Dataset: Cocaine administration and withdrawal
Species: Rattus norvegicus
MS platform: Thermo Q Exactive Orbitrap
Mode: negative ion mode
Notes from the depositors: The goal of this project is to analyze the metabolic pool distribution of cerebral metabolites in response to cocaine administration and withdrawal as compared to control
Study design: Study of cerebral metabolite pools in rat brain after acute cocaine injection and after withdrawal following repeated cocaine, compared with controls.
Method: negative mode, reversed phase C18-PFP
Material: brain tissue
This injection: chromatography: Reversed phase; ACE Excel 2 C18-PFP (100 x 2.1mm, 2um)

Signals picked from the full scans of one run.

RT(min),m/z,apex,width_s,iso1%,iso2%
6.01,319.3,6.1e3,3,-,-
6.02,417.3,3.8e4,3,-,-
6.02,790.6,1.8e4,7,-,-
6.02,630.5,1.6e4,15,-,-
6.02,662.7,1.5e4,3,-,-
6.02,563.6,1.3e4,6,-,-
6.02,663.9,1.2e4,3,-,-
6.02,639.9,1.0e4,2,-,-
6.02,557.4,9.8e3,2,-,-
6.02,453.4,9.4e3,3,-,-
6.02,771.6,9.1e3,4,-,-
6.02,363.2,7.6e3,4,-,-
6.02,724.8,7.2e3,3,-,-
6.02,702.0,6.3e3,3,-,-
6.02,435.3,4.0e4,2,32,-
6.02,603.9,3.5e4,3,38,-
6.02,647.7,2.9e4,13,-,-
6.02,687.7,2.5e4,3,64,-
6.02,852.5,2.1e4,4,61,-
6.02,748.6,2.0e4,7,-,-
6.02,452.4,1.9e4,3,-,-
6.02,709.7,1.5e4,5,-,-
6.02,664.8,1.5e4,4,-,-
6.02,363.4,1.4e4,4,-,-
6.02,473.4,1.2e4,19,50,-
6.02,540.8,1.1e4,3,-,-
6.02,670.7,1.0e4,3,-,-
6.02,746.0,9.5e3,3,-,-
6.02,730.6,9.4e3,6,-,-
6.02,763.7,9.1e3,5,-,-
6.02,756.8,8.9e3,1,-,-
6.02,429.5,7.5e3,4,-,-
6.02,812.6,7.3e3,4,-,-
6.02,527.5,6.6e3,2,-,-
6.02,669.2,6.2e3,4,-,-
6.03,91.0,3.7e4,5,-,-
6.03,627.4,2.0e4,15,-,-
6.03,643.2,1.5e4,5,45,-
6.03,793.9,1.4e4,4,-,-
6.03,227.2,1.2e4,6,-,-
